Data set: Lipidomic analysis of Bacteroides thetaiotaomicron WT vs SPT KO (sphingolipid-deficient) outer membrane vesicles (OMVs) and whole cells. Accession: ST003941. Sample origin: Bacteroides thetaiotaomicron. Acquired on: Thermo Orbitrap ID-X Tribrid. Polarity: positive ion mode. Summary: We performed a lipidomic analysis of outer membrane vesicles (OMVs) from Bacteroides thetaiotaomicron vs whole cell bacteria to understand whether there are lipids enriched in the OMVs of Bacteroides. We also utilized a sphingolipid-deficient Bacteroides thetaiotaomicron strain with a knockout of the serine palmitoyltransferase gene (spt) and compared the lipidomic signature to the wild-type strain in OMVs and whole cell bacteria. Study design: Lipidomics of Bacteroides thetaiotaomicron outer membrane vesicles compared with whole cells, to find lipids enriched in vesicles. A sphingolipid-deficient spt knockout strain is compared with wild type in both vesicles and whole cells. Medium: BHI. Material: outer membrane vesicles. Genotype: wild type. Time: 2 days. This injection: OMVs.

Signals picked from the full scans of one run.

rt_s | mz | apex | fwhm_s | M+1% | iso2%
239 | 255.053 | 5.6e4 | 2 | - | -
239 | 440.237 | 4.9e4 | 2 | - | -
240 | 355.368 | 2.4e5 | 2 | 26 | -
240 | 339.373 | 2.3e5 | 3 | 23 | -
240 | 387.113 | 1.8e5 | 2 | - | -
240 | 593.247 | 1.6e5 | 2 | - | -
240 | 455.100 | 1.3e5 | 2 | - | -
240 | 517.070 | 1.3e5 | 2 | - | -
240 | 310.235 | 1.2e5 | 2 | - | -
240 | 523.087 | 7.1e4 | 2 | - | -
240 | 545.043 | 6.5e4 | 2 | - | -
240 | 467.094 | 4.9e4 | 3 | - | -
240 | 553.042 | 4.8e4 | 2 | - | -
240 | 311.126 | 3.4e5 | 2 | 16 | -
240 | 527.194 | 3.2e5 | 2 | 25 | -
240 | 373.097 | 2.8e5 | 2 | 16 | -
240 | 337.136 | 2.7e5 | 2 | 15 | -
240 | 563.265 | 1.8e5 | 2 | 24 | -
240 | 441.084 | 1.5e5 | 2 | 16 | -
240 | 393.086 | 1.4e5 | 2 | - | -
240 | 271.190 | 1.4e5 | 5 | 19 | -
240 | 364.147 | 1.3e5 | 2 | - | -
240 | 588.291 | 1.2e5 | 2 | - | -
240 | 376.306 | 9.3e4 | 4 | 28 | -
240 | 466.175 | 8.1e4 | 2 | - | -
240 | 435.067 | 7.3e4 | 2 | - | -
240 | 503.055 | 6.9e4 | 2 | - | -
240 | 559.059 | 6.5e4 | 2 | - | -
240 | 288.253 | 6.5e4 | 2 | - | -
240 | 318.240 | 6.2e4 | 3 | - | -
240 | 323.120 | 5.8e4 | 2 | - | -
240 | 531.086 | 5.6e4 | 2 | - | -
240 | 509.072 | 5.4e4 | 2 | - | -
240 | 746.526 | 5.1e4 | 4 | - | -
240 | 293.172 | 5.0e4 | 4 | - | -
240 | 801.371 | 2.5e5 | 2 | 87 | -
240 | 542.207 | 2.3e5 | 2 | 30 | -
240 | 547.162 | 2.0e5 | 2 | 26 | -
240 | 306.204 | 2.0e5 | 5 | 17 | -
240 | 253.180 | 1.0e5 | 6 | - | -
240 | 242.284 | 1.0e5 | 2 | - | -
240 | 451.165 | 9.9e4 | 2 | - | -
240 | 223.097 | 9.6e4 | 2 | - | -
241 | 579.293 | 1.4e5 | 2 | 38 | -
241 | 339.251 | 5.9e4 | 2 | - | -
241 | 205.086 | 1.6e5 | 3 | - | -
241 | 285.225 | 1.3e5 | 5 | - | -
241 | 431.421 | 8.7e4 | 2 | 35 | -
241 | 316.307 | 6.0e4 | 2 | - | -
241 | 564.283 | 5.6e4 | 2 | 34 | -
241 | 317.115 | 5.4e4 | 2 | - | -
241 | 397.201 | 2.3e5 | 2 | 26 | 59
241 | 658.474 | 5.3e4 | 3 | 36 | -
242 | 440.358 | 3.3e5 | 3 | 25 | -
242 | 327.214 | 1.5e5 | 3 | 18 | -
242 | 277.237 | 8.2e4 | 2 | - | -
242 | 765.360 | 8.2e4 | 2 | 67 | -
242 | 228.269 | 6.1e4 | 2 | - | -
242 | 464.358 | 5.8e4 | 4 | - | -
242 | 255.232 | 5.8e4 | 2 | - | -
242 | 423.332 | 5.2e4 | 3 | 32 | -
242 | 315.196 | 3.0e5 | 2 | 17 | -
242 | 371.222 | 2.0e5 | 2 | 28 | -
242 | 321.263 | 1.7e5 | 2 | 16 | -
242 | 305.232 | 1.5e5 | 3 | 24 | -
242 | 349.259 | 1.5e5 | 3 | 14 | -
242 | 244.227 | 1.4e5 | 2 | - | -
242 | 266.209 | 8.9e4 | 2 | - | -
242 | 322.259 | 8.5e4 | 3 | - | -
242 | 457.291 | 7.1e4 | 2 | - | -
242 | 343.173 | 6.7e4 | 13 | - | -
242 | 338.290 | 6.6e4 | 2 | - | -
242 | 313.322 | 6.1e4 | 2 | - | -
242 | 393.204 | 6.0e4 | 2 | - | -
242 | 508.384 | 6.0e4 | 2 | - | -
243 | 366.285 | 2.5e5 | 3 | 20 | -
243 | 269.247 | 1.2e5 | 3 | - | -
243 | 404.337 | 6.7e4 | 2 | - | -
243 | 426.343 | 6.6e4 | 2 | - | -
243 | 382.316 | 5.8e4 | 3 | - | -
243 | 410.311 | 5.3e4 | 4 | - | -
243 | 259.190 | 5.0e4 | 2 | - | -
243 | 457.258 | 4.8e4 | 2 | - | -
243 | 844.389 | 2.1e5 | 2 | 66 | -
243 | 251.201 | 1.9e5 | 2 | 20 | -
243 | 514.395 | 9.1e4 | 2 | 39 | -
243 | 470.369 | 8.4e4 | 2 | 22 | -
243 | 558.421 | 7.4e4 | 3 | 37 | -
243 | 602.447 | 6.6e4 | 2 | - | -
243 | 646.474 | 4.9e4 | 2 | - | -
243 | 423.236 | 1.5e5 | 2 | 20 | -
243 | 301.216 | 8.4e4 | 2 | - | -
243 | 332.331 | 8.1e4 | 2 | - | -
243 | 454.219 | 7.1e4 | 2 | - | -
243 | 418.280 | 7.0e4 | 2 | 27 | -
243 | 374.327 | 6.4e4 | 2 | - | -
243 | 309.242 | 5.7e4 | 3 | - | -
243 | 323.198 | 5.1e4 | 2 | - | -
244 | 298.347 | 2.7e5 | 2 | 20 | -
244 | 318.300 | 2.7e5 | 2 | 16 | -
244 | 343.132 | 2.6e5 | 2 | 21 | -
244 | 401.167 | 1.9e5 | 2 | 21 | -
244 | 473.089 | 1.2e5 | 2 | - | -
244 | 607.302 | 1.2e5 | 2 | 63 | -
244 | 405.102 | 1.2e5 | 2 | 28 | -
244 | 321.149 | 1.1e5 | 2 | - | -
244 | 419.118 | 1.1e5 | 2 | - | -
244 | 487.105 | 1.0e5 | 2 | 18 | -
244 | 549.076 | 1.0e5 | 2 | - | -
244 | 437.128 | 8.2e4 | 2 | - | -
244 | 429.162 | 7.2e4 | 2 | - | -
244 | 499.099 | 6.4e4 | 2 | - | -
244 | 369.141 | 6.1e4 | 2 | - | -
244 | 577.048 | 6.0e4 | 2 | - | -
244 | 513.115 | 5.5e4 | 2 | - | -
244 | 411.119 | 5.3e4 | 2 | - | -
244 | 653.034 | 5.1e4 | 2 | - | -
244 | 563.091 | 5.0e4 | 2 | - | -
244 | 428.178 | 5.0e4 | 2 | - | -
244 | 732.547 | 2.2e5 | 4 | 40 | 8
244 | 315.157 | 1.7e5 | 4 | 17 | -
244 | 241.264 | 7.6e4 | 2 | - | -
244 | 535.060 | 5.9e4 | 2 | - | -
244 | 571.031 | 5.4e4 | 2 | - | -
244 | 591.064 | 5.3e4 | 3 | - | -
244 | 387.151 | 4.9e4 | 2 | - | -
245 | 372.347 | 1.2e5 | 3 | 31 | -
245 | 310.201 | 8.2e4 | 2 | - | -
245 | 280.264 | 7.8e4 | 4 | 21 | -
245 | 293.175 | 7.3e4 | 4 | - | -
245 | 253.216 | 6.8e4 | 2 | - | -
245 | 228.196 | 1.7e5 | 3 | 15 | -
245 | 320.256 | 1.7e5 | 3 | 20 | -
245 | 293.209 | 1.2e5 | 2 | - | -
245 | 271.227 | 1.0e5 | 2 | - | -
245 | 317.157 | 2.3e5 | 6 | 15 | -
245 | 413.230 | 1.1e5 | 2 | 22 | -
245 | 887.407 | 1.1e5 | 2 | 70 | -
246 | 302.269 | 2.8e5 | 2 | 21 | -
246 | 409.131 | 6.3e4 | 2 | - | -
246 | 273.185 | 2.9e5 | 3 | 19 | -
246 | 454.244 | 1.9e5 | 2 | 26 | -
246 | 339.251 | 1.8e5 | 2 | 20 | -
246 | 476.226 | 1.6e5 | 2 | 26 | -
246 | 273.298 | 1.5e5 | 4 | - | -
246 | 313.274 | 9.5e4 | 2 | 15 | -
246 | 305.175 | 9.4e4 | 2 | - | -
246 | 281.247 | 7.5e4 | 2 | - | -
246 | 424.327 | 5.9e4 | 3 | - | -
246 | 471.270 | 5.7e4 | 2 | - | -
247 | 383.204 | 3.2e5 | 2 | 23 | -
247 | 361.222 | 1.6e5 | 2 | 15 | -
247 | 259.154 | 5.0e4 | 2 | - | -
247 | 268.264 | 4.9e4 | 2 | - | -
247 | 360.347 | 2.9e5 | 2 | 22 | -
247 | 385.270 | 1.8e5 | 2 | 25 | -
247 | 650.321 | 1.5e5 | 2 | 76 | -
247 | 329.317 | 1.2e5 | 2 | - | -
247 | 409.316 | 5.6e4 | 2 | - | -
247 | 425.262 | 1.0e5 | 2 | - | -
247 | 298.238 | 9.6e4 | 5 | 16 | -
248 | 291.253 | 1.6e5 | 3 | 15 | -
248 | 410.311 | 7.2e4 | 2 | - | -
248 | 335.279 | 2.4e5 | 3 | 21 | -
248 | 352.306 | 1.3e5 | 4 | 22 | -
248 | 517.081 | 7.9e4 | 6 | - | -
248 | 366.285 | 7.3e4 | 4 | - | -
248 | 454.338 | 6.4e4 | 3 | - | -
248 | 930.426 | 4.8e4 | 2 | 148 | -
249 | 391.141 | 1.4e5 | 6 | - | -
249 | 391.165 | 1.0e5 | 2 | - | -
249 | 365.124 | 8.3e4 | 5 | - | -
249 | 405.156 | 8.1e4 | 7 | 22 | -
249 | 386.209 | 7.5e4 | 2 | 36 | -
249 | 330.300 | 5.9e4 | 3 | - | -
249 | 498.364 | 5.8e4 | 2 | - | -
249 | 313.120 | 5.7e4 | 2 | - | -
249 | 467.127 | 5.0e4 | 6 | - | -
249 | 307.188 | 2.7e5 | 6 | 18 | -
249 | 249.185 | 1.8e5 | 6 | - | -
249 | 469.277 | 1.6e5 | 6 | - | -
249 | 414.285 | 1.3e5 | 2 | 19 | -
249 | 355.179 | 1.1e5 | 6 | - | -
249 | 413.123 | 9.7e4 | 7 | 19 | -
249 | 542.390 | 5.8e4 | 3 | - | -
249 | 383.174 | 5.8e4 | 6 | - | -
249 | 316.285 | 6.5e4 | 2 | - | -
250 | 370.332 | 2.9e5 | 3 | 19 | -
250 | 502.338 | 2.6e5 | 2 | 21 | -
250 | 498.400 | 1.4e5 | 3 | 36 | -
250 | 367.246 | 1.2e5 | 2 | 16 | -
250 | 327.253 | 1.2e5 | 2 | 30 | -
250 | 329.170 | 1.1e5 | 6 | - | -
250 | 489.109 | 7.5e4 | 6 | - | -
250 | 277.214 | 6.7e4 | 3 | - | -
250 | 593.067 | 5.1e4 | 6 | - | -
250 | 546.364 | 2.3e5 | 2 | 28 | -
250 | 273.206 | 1.8e5 | 2 | - | -
250 | 693.338 | 1.7e5 | 2 | 56 | -
250 | 590.390 | 1.7e5 | 2 | 27 | -
250 | 305.175 | 1.4e5 | 2 | 24 | -
250 | 453.369 | 1.2e5 | 2 | - | -
250 | 433.220 | 1.2e5 | 2 | 44 | -
250 | 670.538 | 1.1e5 | 2 | - | -
250 | 297.204 | 1.1e5 | 3 | - | -
250 | 814.521 | 1.0e5 | 2 | - | -
250 | 295.188 | 9.0e4 | 2 | - | -
250 | 428.264 | 8.3e4 | 2 | - | -
250 | 475.093 | 7.6e4 | 6 | - | -
250 | 411.238 | 7.4e4 | 2 | - | -
250 | 246.944 | 7.4e4 | 11 | - | -
250 | 351.152 | 7.3e4 | 5 | - | -
250 | 343.188 | 7.1e4 | 2 | - | -
250 | 199.073 | 5.6e4 | 2 | - | -
250 | 231.159 | 5.1e4 | 2 | - | -
251 | 634.416 | 1.1e5 | 2 | - | -
251 | 819.476 | 7.5e4 | 2 | - | -
251 | 678.442 | 6.2e4 | 2 | - | -
251 | 437.207 | 5.9e4 | 2 | - | -
251 | 973.945 | 5.4e4 | 4 | - | -
251 | 369.125 | 2.3e5 | 2 | 25 | -
251 | 315.193 | 1.7e5 | 2 | 21 | -
251 | 237.149 | 1.2e5 | 2 | - | -
251 | 377.267 | 6.1e4 | 3 | - | -
251 | 372.907 | 4.9e4 | 27 | - | -
251 | 344.316 | 6.3e4 | 3 | - | -
252 | 368.277 | 2.0e5 | 3 | 22 | -
252 | 790.589 | 1.5e5 | 4 | 45 | 19
252 | 346.295 | 1.1e5 | 3 | 17 | -
252 | 358.332 | 1.0e5 | 5 | 22 | -
252 | 269.248 | 7.4e4 | 3 | 27 | -
253 | 371.222 | 8.9e4 | 2 | 29 | -
253 | 443.205 | 6.6e4 | 2 | - | -
253 | 395.277 | 6.0e4 | 4 | - | -
253 | 237.221 | 6.9e4 | 3 | - | -
253 | 255.232 | 6.5e4 | 4 | - | -
253 | 241.216 | 5.5e4 | 2 | - | -
253 | 335.279 | 3.3e5 | 2 | 16 | -
253 | 281.295 | 2.2e5 | 2 | 18 | -
253 | 329.211 | 1.7e5 | 2 | 16 | -
253 | 352.306 | 1.6e5 | 3 | 19 | -
253 | 291.253 | 1.4e5 | 2 | 14 | -
253 | 660.490 | 5.4e4 | 3 | 35 | -
254 | 484.385 | 1.9e5 | 3 | 27 | -
254 | 440.358 | 1.9e5 | 3 | 23 | -
254 | 528.411 | 1.8e5 | 3 | 23 | -
254 | 314.305 | 1.4e5 | 7 | 21 | -
254 | 396.332 | 1.3e5 | 3 | 32 | -
254 | 572.437 | 1.2e5 | 3 | 36 | -
254 | 616.463 | 8.0e4 | 3 | 32 | -
254 | 335.165 | 3.3e5 | 2 | 18 | -
254 | 487.105 | 2.1e5 | 2 | 18 | -
254 | 501.121 | 1.6e5 | 3 | 26 | -
254 | 563.091 | 1.6e5 | 3 | 24 | -
254 | 669.323 | 1.2e5 | 2 | - | -
254 | 513.114 | 1.1e5 | 3 | 25 | -
254 | 591.064 | 9.8e4 | 3 | - | -
254 | 425.135 | 9.8e4 | 2 | 18 | -
254 | 691.305 | 9.7e4 | 2 | 34 | -
254 | 527.130 | 8.7e4 | 3 | 27 | -
254 | 717.315 | 8.7e4 | 2 | 39 | -
254 | 363.310 | 8.3e4 | 2 | - | -
254 | 605.079 | 8.1e4 | 3 | - | -
254 | 569.108 | 7.9e4 | 3 | - | -
254 | 429.289 | 7.5e4 | 2 | - | -
254 | 577.107 | 7.5e4 | 3 | 25 | -
254 | 380.337 | 7.1e4 | 2 | - | -
254 | 379.306 | 6.6e4 | 3 | - | -
254 | 437.128 | 5.4e4 | 3 | - | -
254 | 667.050 | 5.4e4 | 4 | - | -
254 | 487.231 | 5.0e4 | 2 | - | -
255 | 419.118 | 3.1e5 | 2 | 16 | -
255 | 255.279 | 2.3e5 | 2 | 19 | -
255 | 433.133 | 1.9e5 | 3 | 24 | -
255 | 383.157 | 1.9e5 | 2 | 25 | -
255 | 451.144 | 1.4e5 | 2 | 21 | -
255 | 443.178 | 1.3e5 | 2 | 25 | -
255 | 680.333 | 1.3e5 | 2 | 43 | -
255 | 685.288 | 1.3e5 | 2 | 36 | -
255 | 330.210 | 1.2e5 | 2 | - | -
255 | 401.167 | 1.2e5 | 2 | - | -
255 | 549.075 | 9.2e4 | 3 | 26 | -
255 | 736.357 | 9.1e4 | 3 | 102 | -
255 | 753.276 | 7.5e4 | 2 | - | -
255 | 460.294 | 7.4e4 | 2 | - | -
255 | 410.167 | 7.3e4 | 2 | - | -
255 | 555.092 | 6.9e4 | 3 | - | -
255 | 599.062 | 6.9e4 | 3 | - | -
255 | 433.193 | 6.5e4 | 2 | - | -
255 | 585.047 | 5.8e4 | 3 | - | -
255 | 829.262 | 5.7e4 | 2 | - | -
255 | 712.359 | 5.7e4 | 2 | - | -
255 | 815.246 | 5.7e4 | 2 | - | -
255 | 356.280 | 1.3e5 | 3 | 31 | -
255 | 497.272 | 1.2e5 | 3 | 27 | -
255 | 369.125 | 8.4e4 | 3 | - | -
255 | 258.243 | 8.3e4 | 2 | - | -
255 | 301.216 | 7.9e4 | 2 | - | -
255 | 492.317 | 6.4e4 | 2 | - | -
255 | 280.225 | 4.9e4 | 4 | - | -
255 | 279.279 | 2.1e5 | 2 | 17 | -
255 | 424.364 | 1.2e5 | 3 | 23 | -
255 | 664.463 | 7.4e4 | 3 | 35 | -
255 | 345.189 | 5.4e4 | 8 | - | -
256 | 576.411 | 2.1e5 | 5 | 35 | -
256 | 504.320 | 7.7e4 | 3 | - | -
256 | 492.390 | 5.4e4 | 2 | - | -
257 | 309.204 | 3.4e5 | 2 | 18 | -
257 | 199.169 | 2.0e5 | 2 | - | -
257 | 468.390 | 1.9e5 | 2 | - | -
257 | 287.222 | 1.5e5 | 2 | - | -
257 | 304.248 | 1.2e5 | 2 | - | -
257 | 353.266 | 9.0e4 | 2 | - | -
257 | 542.207 | 5.6e4 | 2 | - | -
257 | 719.445 | 5.6e4 | 2 | - | -
257 | 279.232 | 4.8e4 | 2 | - | -
257 | 697.432 | 1.9e5 | 1 | 51 | -
257 | 512.416 | 1.8e5 | 2 | - | -
257 | 675.419 | 1.3e5 | 3 | - | -
257 | 315.159 | 9.4e4 | 2 | - | -
258 | 653.907 | 3.1e5 | 2 | 67 | -
258 | 400.879 | 2.7e5 | 3 | - | -
258 | 296.921 | 2.4e5 | 12 | - | -
258 | 242.949 | 2.2e5 | 5 | - | -
258 | 338.909 | 2.2e5 | 4 | - | -
258 | 675.920 | 2.2e5 | 2 | - | -
258 | 310.936 | 2.1e5 | 4 | - | -
258 | 653.406 | 2.0e5 | 3 | - | -
258 | 352.924 | 2.0e5 | 3 | - | -
258 | 414.895 | 1.8e5 | 5 | - | -
258 | 400.306 | 1.7e5 | 3 | - | -
258 | 482.882 | 1.7e5 | 11 | - | -
258 | 332.892 | 1.6e5 | 4 | - | -
258 | 324.893 | 1.5e5 | 3 | - | -
258 | 468.867 | 1.5e5 | 12 | - | -
258 | 434.275 | 1.1e5 | 2 | - | -
258 | 468.353 | 9.6e4 | 3 | - | -
258 | 779.376 | 9.0e4 | 3 | 123 | -
258 | 260.959 | 8.3e4 | 12 | - | -
258 | 324.952 | 8.0e4 | 3 | - | -
258 | 312.326 | 3.3e5 | 2 | - | -
258 | 228.933 | 2.9e5 | 16 | - | -
258 | 620.437 | 2.3e5 | 2 | - | -
258 | 556.442 | 1.8e5 | 3 | - | -
258 | 262.216 | 1.4e5 | 3 | - | -
258 | 1156.699 | 1.4e5 | 2 | - | -
258 | 383.279 | 1.4e5 | 3 | - | -
258 | 346.908 | 1.3e5 | 4 | - | -
258 | 386.864 | 1.3e5 | 5 | - | -
258 | 458.348 | 1.2e5 | 2 | - | -
258 | 406.896 | 1.2e5 | 11 | - | -
258 | 454.851 | 1.2e5 | 2 | - | -
258 | 332.213 | 1.1e5 | 2 | - | -
258 | 487.185 | 1.1e5 | 3 | - | -
258 | 270.921 | 9.9e4 | 12 | - | -
258 | 420.912 | 9.6e4 | 11 | - | -
258 | 427.305 | 9.4e4 | 3 | - | -
258 | 518.854 | 7.7e4 | 3 | - | -
258 | 556.406 | 7.7e4 | 3 | - | -
258 | 550.870 | 7.4e4 | 4 | - | -
258 | 1068.646 | 2.4e5 | 3 | 62 | -
258 | 1112.672 | 2.3e5 | 2 | 51 | -
258 | 502.374 | 2.2e5 | 3 | 43 | -
258 | 546.400 | 2.1e5 | 3 | 41 | -
258 | 352.319 | 1.9e5 | 2 | - | -
258 | 585.201 | 1.8e5 | 2 | - | -
258 | 310.310 | 1.7e5 | 5 | - | -
258 | 318.876 | 1.1e5 | 4 | - | -
258 | 536.854 | 1.0e5 | 4 | - | -
258 | 488.899 | 9.3e4 | 5 | - | -
258 | 328.476 | 9.0e4 | 2 | - | -
259 | 537.246 | 1.7e5 | 2 | - | -
259 | 515.264 | 1.6e5 | 2 | - | -
259 | 590.426 | 1.4e5 | 3 | - | -
259 | 298.310 | 1.2e5 | 2 | - | -
259 | 605.233 | 1.2e5 | 2 | - | -
259 | 667.204 | 8.5e4 | 2 | - | -
259 | 627.189 | 7.9e4 | 2 | - | -
259 | 1024.620 | 3.2e5 | 3 | 76 | -
259 | 591.218 | 1.5e5 | 2 | - | -
259 | 282.905 | 8.6e4 | 13 | - | -
260 | 477.301 | 3.1e5 | 3 | 68 | -
260 | 455.288 | 1.5e5 | 3 | 56 | -
260 | 281.051 | 5.9e4 | 2 | - | -
260 | 302.269 | 5.0e4 | 5 | - | -
261 | 390.285 | 2.1e5 | 2 | 17 | -
261 | 848.631 | 1.0e5 | 4 | 40 | -
261 | 395.241 | 8.9e4 | 3 | 33 | -
261 | 324.251 | 8.0e4 | 5 | - | -
261 | 672.411 | 2.6e5 | 3 | 42 | 9
261 | 628.385 | 2.1e5 | 2 | 34 | -
261 | 339.157 | 7.3e4 | 3 | - | -
261 | 365.167 | 7.1e4 | 2 | - | -
261 | 401.128 | 6.4e4 | 2 | - | -
261 | 456.332 | 5.2e4 | 3 | - | -
261 | 387.286 | 4.9e4 | 2 | - | -
262 | 584.358 | 1.3e5 | 2 | 32 | -
262 | 321.204 | 1.0e5 | 8 | - | -
262 | 540.332 | 8.1e4 | 3 | 29 | -
262 | 300.225 | 5.3e4 | 6 | - | -
